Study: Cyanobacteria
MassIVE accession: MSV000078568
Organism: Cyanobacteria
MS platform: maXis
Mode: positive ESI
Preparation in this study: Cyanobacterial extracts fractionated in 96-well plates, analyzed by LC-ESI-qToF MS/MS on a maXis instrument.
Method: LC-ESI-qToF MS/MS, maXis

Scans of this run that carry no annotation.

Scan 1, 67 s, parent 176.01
strong (>30%): 97.99 99.49 107.00 116.01 137.00 146.01
medium (5-30%): 90.48 100.08 101.00 107.50 107.99 108.49 117.00 117.50 125.01 137.50 138.00 156.96

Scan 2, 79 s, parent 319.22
strong (>30%): 162.97 180.98 240.99
medium (5-30%): 134.98 137.00 137.98 147.96 157.99 161.13 163.98 164.97 176.00 188.98 200.99 247.90 259.00 275.06 317.21

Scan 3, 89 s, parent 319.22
strong (>30%): 162.97 240.98
medium (5-30%): 100.19 104.67 117.98 146.01 154.02 164.97 180.98 191.92 212.47 236.21 241.99 242.98 259.00 261.38 317.23 319.22

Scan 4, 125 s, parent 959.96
strong (>30%): 959.96
medium (5-30%): 384.37 634.84 657.96 701.61 722.26 724.72 728.67 829.58 841.98 941.97 957.98

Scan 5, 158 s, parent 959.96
strong (>30%): 959.96
medium (5-30%): 418.86 473.98 521.80 670.19 679.89 702.87 731.17 749.81 786.77 818.70 823.16 832.62 834.80 852.36 864.40 865.56 959.82

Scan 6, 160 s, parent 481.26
strong (>30%): 481.26
medium (5-30%): 162.98 211.22 298.81 317.39 327.90 332.36 338.87 366.62 396.56 403.04 421.88 438.88 441.30 476.31 478.57 479.41 481.34

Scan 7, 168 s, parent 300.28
strong (>30%): 300.28
medium (5-30%): 49.78 140.14 141.15 144.00 162.98 163.14 197.09 197.49 221.94 223.13 236.97 239.24 240.99 257.24 260.18 291.77 300.24

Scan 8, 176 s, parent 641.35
strong (>30%): 579.35 641.35
medium (5-30%): 395.20 580.35 581.36 597.36 598.36 639.33
weak (<5%): 253.18 298.66 414.21 423.27 561.33 577.34 578.34 579.25 597.48 599.37

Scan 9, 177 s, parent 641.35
strong (>30%): 579.35 641.35
medium (5-30%): 395.20 396.22 413.22 577.33 578.34 580.35 581.34 597.37 639.33
weak (<5%): 365.23 424.27 514.81 595.35 598.35 599.36 641.46

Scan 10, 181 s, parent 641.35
strong (>30%): 395.21 577.33 579.35 639.34 641.35
medium (5-30%): 263.51 319.02 396.21 413.21 421.07 449.63 578.33 580.35 581.35 595.35 596.34 597.36 639.44

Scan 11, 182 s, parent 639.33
strong (>30%): 577.34 639.34
medium (5-30%): 395.20 413.22 575.33 578.34 579.35 580.35 595.34 596.34 597.36 637.32
weak (<5%): 181.09 251.92 396.21 561.32 574.32 593.30

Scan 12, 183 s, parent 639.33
strong (>30%): 395.20 577.33 579.35 639.34
medium (5-30%): 361.19 396.20 413.21 554.25 575.31 578.34 580.35 581.28 582.73 595.34 596.38 597.36 598.37 637.32

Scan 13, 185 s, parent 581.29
strong (>30%): 519.29 581.30
medium (5-30%): 243.13 395.21 396.20 520.30 537.31 538.30
weak (<5%): 139.07 241.16 331.26 355.23 454.73 467.15 474.83 521.29 522.27 555.10

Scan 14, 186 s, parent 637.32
strong (>30%): 637.32
medium (5-30%): 197.08 385.24 392.04 395.20 396.20 512.80 516.44 558.53 575.32 576.32 577.34 579.35 581.82 593.34 594.34 595.35 596.34

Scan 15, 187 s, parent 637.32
strong (>30%): 637.32
medium (5-30%): 395.20 575.32 576.32 577.34
weak (<5%): 214.93 383.22 396.21 407.24 412.70 413.21 528.04 578.34 579.35 592.34 593.33 594.33 635.31

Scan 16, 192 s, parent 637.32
strong (>30%): 575.32 637.32
medium (5-30%): 395.21 576.32 577.33 593.33
weak (<5%): 193.30 209.10 361.19 411.16 430.84 442.52 526.54 566.76 593.02 594.33 598.31 637.50

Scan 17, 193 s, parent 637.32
strong (>30%): 575.32 637.32
medium (5-30%): 327.14 361.19 380.18 389.24 395.21 395.51 396.20 420.61 521.33 528.49 533.51 576.32 577.33 593.33 627.75 637.25

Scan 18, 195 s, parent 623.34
strong (>30%): 561.34 621.32 623.34
medium (5-30%): 162.98 231.06 267.68 329.21 349.85 365.04 395.20 413.22 486.88 507.70 527.11 559.32 560.32 562.34 579.35

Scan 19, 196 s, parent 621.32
strong (>30%): 561.34 621.33
medium (5-30%): 248.14 313.83 329.26 395.20 396.21 413.22 481.27 519.30 530.34 558.31 559.33 560.33 562.33 577.33 579.35 582.30

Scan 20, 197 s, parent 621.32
strong (>30%): 559.32 621.32
medium (5-30%): 273.07 340.89 345.20 395.20 396.21 560.33 561.34 577.33 578.34
weak (<5%): 281.17 370.87 427.29 495.85 532.28 555.53 561.78

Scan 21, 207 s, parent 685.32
strong (>30%): 623.32 685.32
medium (5-30%): 136.01 251.11 395.20 396.21 413.21 560.77 624.32 641.33 642.33 685.43
weak (<5%): 136.98 275.04 374.93 467.91 622.29 643.15

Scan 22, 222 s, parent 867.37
strong (>30%): 453.17 454.17
medium (5-30%): 201.12 203.06 375.06 437.19 456.18 461.81 538.82 625.24 654.22 662.68 667.70 715.81 788.22 793.12 818.78 867.35

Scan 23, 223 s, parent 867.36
strong (>30%): 453.17
medium (5-30%): 145.95 148.71 438.20 453.46 454.17 454.23 455.17 543.17 733.99 734.71 828.01
weak (<5%): 350.22 504.88 516.16 629.76 681.17 864.00

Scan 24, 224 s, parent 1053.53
strong (>30%): 437.19 639.33 640.34
medium (5-30%): 310.15 395.19 413.21 438.20 439.20 483.41 507.29 577.33 578.34 595.34 641.33 666.49 742.19 830.09 867.63

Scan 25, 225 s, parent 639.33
strong (>30%): 577.34 639.33
medium (5-30%): 165.05 213.07 243.13 363.22 366.20 395.20 413.22 437.19 438.19 510.59 575.37 578.34 637.37
weak (<5%): 109.06 115.18 478.77

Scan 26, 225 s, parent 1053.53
strong (>30%): 437.19 577.34 639.33 640.33
medium (5-30%): 107.97 131.55 395.20 396.20 438.19 439.20 464.27 465.31 578.33 579.34 595.35 638.56 641.34 642.35

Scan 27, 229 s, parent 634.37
strong (>30%): 119.08 179.12 185.08 205.13 213.07 225.12 267.14 297.66 309.13 366.54 395.20 400.47 479.29 489.80 519.97 572.28 577.33 595.33

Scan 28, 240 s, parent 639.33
strong (>30%): 639.34
medium (5-30%): 197.04 277.63 303.94 316.84 317.18 347.25 364.68 441.30 479.29 480.76 493.29 504.30 528.49 575.32 577.33 578.34 637.32

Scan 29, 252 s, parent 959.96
strong (>30%): 959.96
medium (5-30%): 261.08 288.92 622.84 731.85 739.25 787.33 823.32 856.76 859.00 871.59 889.21 898.44 899.92 901.65 901.81 909.58 928.65

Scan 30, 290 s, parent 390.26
strong (>30%): 390.26
medium (5-30%): 113.13 120.55 149.03 149.07 172.12 211.01 234.57 238.59 262.45 267.91 279.12 327.92 328.50 345.42 350.89 376.88 390.22

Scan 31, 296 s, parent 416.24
strong (>30%): 416.24
medium (5-30%): 49.77 101.02 153.06 154.07 229.78 274.42 288.26 340.19 344.24 345.24 351.90 352.13 380.22 381.22 400.23 413.27 414.26

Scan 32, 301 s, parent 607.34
strong (>30%): 545.35 607.35
medium (5-30%): 181.11 203.18 213.07 331.23 395.21 396.21 398.20 483.82 494.23 510.95 528.38 539.98 544.05 545.43 546.35 547.14

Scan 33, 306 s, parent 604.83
strong (>30%): 395.20 545.34
medium (5-30%): 377.21 396.21 413.21 542.33 542.84 546.35 563.35
weak (<5%): 163.11 181.12 224.10 225.11 369.20 375.26 467.27 561.31 564.36

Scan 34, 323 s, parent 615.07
strong (>30%): 408.10 450.11 579.10 581.10 615.08
medium (5-30%): 198.06 220.17 244.13 262.06 288.16 326.64 355.16 355.23 391.04 451.12 452.11 580.11 582.09

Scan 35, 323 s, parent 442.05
strong (>30%): 440.06 442.05
medium (5-30%): 49.33 95.05 162.94 175.11 246.09 256.11 262.64 263.65 320.09 338.78 372.14 383.62 388.10 408.11 416.27 441.85

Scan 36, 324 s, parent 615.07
strong (>30%): 450.11 579.10 581.10 615.08
medium (5-30%): 244.13 288.16 355.16 355.22 356.23 391.04 408.10 409.11 451.12 452.11 493.10 580.10 580.32 582.10

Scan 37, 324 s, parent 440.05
strong (>30%): 440.06
weak (<5%): 129.06 149.48 203.11 224.00 230.00 234.50 238.93 275.24 302.67 319.15 363.47 367.12 383.05 391.50 403.08 408.12 438.04

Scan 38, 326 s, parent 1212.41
strong (>30%): 579.10 615.08 620.33 621.33
medium (5-30%): 580.10 581.09 616.08 617.07 618.08 619.07 622.33
weak (<5%): 582.09

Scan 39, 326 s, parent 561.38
strong (>30%): 561.39
weak (<5%): 264.16 331.14 342.21 394.28 406.26 407.26 415.12 416.10 438.29 481.18 484.00 490.19 490.68 501.23 529.35 530.01 533.35

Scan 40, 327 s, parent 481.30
strong (>30%): 479.29 481.30
medium (5-30%): 341.17 343.20 345.22
weak (<5%): 156.04 166.09 168.55 175.00 281.16 290.06 307.42 342.16 347.75 387.22 400.05 440.53 464.04

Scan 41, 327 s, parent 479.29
strong (>30%): 479.29
medium (5-30%): 343.20
weak (<5%): 113.06 153.05 153.09 157.05 178.12 220.03 295.80 298.52 339.00 341.19 344.19 345.21 369.30 400.03 438.04 440.06

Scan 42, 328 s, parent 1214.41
strong (>30%): 615.07 617.07 620.33 621.33
medium (5-30%): 579.10 580.10 581.09 616.08 618.08 619.07 622.34
weak (<5%): 582.10 607.33 613.75 620.08 621.06 1212.43

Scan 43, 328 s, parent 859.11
strong (>30%): 440.06 442.05
medium (5-30%): 441.06 443.06 444.05 445.05
weak (<5%): 440.37 445.08 446.05 446.08

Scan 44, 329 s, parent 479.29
strong (>30%): 479.29
weak (<5%): 84.93 262.03 293.17 314.03 341.18 343.20 345.21 358.15 367.29 372.90 380.21 402.09 431.40 435.90 441.30 479.06 479.11

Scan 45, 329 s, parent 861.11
strong (>30%): 440.05 442.05 444.05
medium (5-30%): 424.84 441.06 441.31 443.06 444.17 445.06 446.08 447.06 447.09 448.08 546.36 562.38 818.23
weak (<5%): 408.11 547.33

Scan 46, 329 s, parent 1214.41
strong (>30%): 579.10 615.08 620.33 621.34
medium (5-30%): 288.92 421.38 506.59 579.18 580.10 581.10 607.35 616.08 617.08 618.07 619.06 622.34 845.38 1093.97

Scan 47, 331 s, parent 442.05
strong (>30%): 440.06 442.05
medium (5-30%): 225.76 355.49
weak (<5%): 144.08 163.04 222.16 239.12 243.00 243.51 260.52 264.01 295.16 295.20 321.66 337.08 345.36 362.20

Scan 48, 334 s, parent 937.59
strong (>30%): 479.29 480.29 481.30
medium (5-30%): 482.31
weak (<5%): 123.05 224.33 243.12 263.37 321.19 343.20 413.01 439.85 478.22 481.05 483.30 545.34 556.95 646.72

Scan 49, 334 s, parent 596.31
strong (>30%): 244.13 596.31
medium (5-30%): 180.05 202.09 245.14 289.06 304.08 355.22 356.22 369.05 396.19 439.24 440.23 440.26 451.20 452.20 483.23 593.11

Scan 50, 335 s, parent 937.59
strong (>30%): 479.29 480.29 481.30
medium (5-30%): 482.31
weak (<5%): 481.46 483.30

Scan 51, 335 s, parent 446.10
strong (>30%): 444.05 446.10
medium (5-30%): 366.10 370.12 410.12 412.12 443.06
weak (<5%): 281.17 307.07 320.90 365.10 365.15 367.11 368.10 368.13 382.05 411.13 430.82

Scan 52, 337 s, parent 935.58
strong (>30%): 479.29 480.29 481.30
medium (5-30%): 275.56 482.30
weak (<5%): 245.78 247.87 371.25 376.27 392.09 481.38 481.43 483.08 608.37 713.28 767.73 808.91 838.75

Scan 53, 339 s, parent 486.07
strong (>30%): 484.07 486.07
medium (5-30%): 227.13 256.02 353.08 389.11 402.11 410.13 418.89 442.19 443.17 446.12 447.11 448.10 449.10 450.10 483.09 483.31

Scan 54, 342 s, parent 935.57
strong (>30%): 479.29 480.29 481.30
medium (5-30%): 60.01 158.96 242.63 351.09 418.46 478.89 495.26 506.07 560.26 591.12 640.31 652.70 763.86 793.74 842.77

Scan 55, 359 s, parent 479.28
strong (>30%): 479.29
medium (5-30%): 135.01 320.46 341.19 343.21 360.88 364.16 367.02 391.37 403.16 416.21 437.74 439.67 442.07 444.23 450.74 457.90 477.37

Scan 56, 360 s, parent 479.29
strong (>30%): 479.29
medium (5-30%): 144.01 217.08 225.49 300.20 330.02 335.21 341.19 344.20 359.49 364.89 392.88 404.66 414.91 429.19 433.29 441.28 474.29

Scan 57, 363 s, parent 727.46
strong (>30%): 727.46
medium (5-30%): 148.00 216.95 473.56 614.88 645.44 653.20 724.87
weak (<5%): 155.96 459.20 492.78 493.85 588.34 604.86 618.95 657.20 661.93 723.30

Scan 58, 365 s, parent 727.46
strong (>30%): 727.46
medium (5-30%): 237.11 310.22 638.15 643.10
weak (<5%): 382.64 393.06 452.86 464.22 560.75 577.32 612.75 628.75 637.81 662.78 670.79 678.75 682.99

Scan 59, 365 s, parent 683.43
strong (>30%): 683.43
medium (5-30%): 226.97 243.12 597.32 598.80 639.86
weak (<5%): 240.67 275.17 276.05 288.15 329.17 423.02 508.81 553.10 598.31 620.34 640.87 668.15

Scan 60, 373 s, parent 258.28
strong (>30%): 258.28
medium (5-30%): 105.03 135.03 138.59 145.97 169.37 179.96 182.95 189.17 214.61 216.92 217.66 218.94 219.10 236.95 256.26 256.30 258.16

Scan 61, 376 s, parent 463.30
strong (>30%): 463.30
medium (5-30%): 156.08 171.06 219.09 242.97 296.88 300.94 337.16 341.12 363.18 377.20 378.21 406.24 419.18 442.31 460.13 460.23 461.46

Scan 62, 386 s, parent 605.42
strong (>30%): 605.42
medium (5-30%): 235.13 255.16 345.16 412.27 438.77 445.12 451.90 459.28 466.86 471.51 477.84 491.88 493.78 534.83 581.12 585.07
weak (<5%): 370.84

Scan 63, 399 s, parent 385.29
strong (>30%): 385.29
medium (5-30%): 101.08 113.07 192.11 234.02 248.99 263.12 271.32 277.83 302.16 328.93 343.17 360.88 382.27 382.38 385.07 385.17 385.23

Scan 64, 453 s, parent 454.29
strong (>30%): 454.29
medium (5-30%): 372.29 413.26
weak (<5%): 121.06 158.38 228.21 228.98 255.00 305.78 337.11 343.12 388.85 391.34 393.87 401.89 412.99 418.84 449.44

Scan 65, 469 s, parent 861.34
strong (>30%): 799.35 859.35 861.35
medium (5-30%): 403.20 404.20 417.22 717.42 718.42 735.43 737.41 779.41 780.42 781.44 797.34 798.35 800.35 815.35 816.36

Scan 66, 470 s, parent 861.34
strong (>30%): 797.35 799.34 859.34 861.35
medium (5-30%): 385.18 399.23 403.19 417.23 735.43 736.44 737.42 779.42 780.43 798.35 800.34 801.35 816.36 817.35

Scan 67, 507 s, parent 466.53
strong (>30%): 466.53
medium (5-30%): 133.09 140.07 158.96 214.25 258.88 284.43 301.13 331.00 371.07 378.23 381.55 397.88 403.02 442.20 466.33 466.44 466.47

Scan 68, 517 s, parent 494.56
strong (>30%): 494.57
medium (5-30%): 226.95 288.92 290.93 299.86 318.07 356.91 357.89 376.66 401.68 424.90 427.27 444.18 448.06 451.82 460.78 494.32 494.84

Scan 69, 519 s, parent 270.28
strong (>30%): 270.28
weak (<5%): 91.50 94.45 133.98 155.11 158.96 192.99 200.20 202.60 205.07 206.99 211.71 227.95 230.02 237.94 249.50 250.14 255.17

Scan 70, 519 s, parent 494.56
strong (>30%): 494.56
medium (5-30%): 177.11 184.89 226.95 242.29 270.32 271.31 284.18 285.82 288.92 312.78 318.21 356.91 368.00 380.84 400.31 425.26 456.15

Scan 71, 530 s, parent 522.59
strong (>30%): 522.60
medium (5-30%): 184.89 235.13 273.01 302.50 306.90 358.82 392.42 451.13 461.14 480.48 486.30 488.03 506.54 507.51 519.34
weak (<5%): 270.31

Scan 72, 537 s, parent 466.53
strong (>30%): 466.53
medium (5-30%): 133.64 183.07 193.92 196.98 264.94 280.65 290.80 303.21 324.89 330.87 371.29 381.30 407.24 454.81 466.40 466.81
weak (<5%): 384.58

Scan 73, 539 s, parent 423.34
strong (>30%): 423.35
medium (5-30%): 135.00 150.03 159.12 220.94 222.92 233.90 246.94 288.92 304.68 311.15 314.22 354.93 421.32

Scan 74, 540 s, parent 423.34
strong (>30%): 423.34
medium (5-30%): 51.73 90.98 220.93 228.18 257.66 286.90 286.99 288.92 299.11 307.21 333.77 352.03 403.19 420.33 423.27 423.47
weak (<5%): 234.02
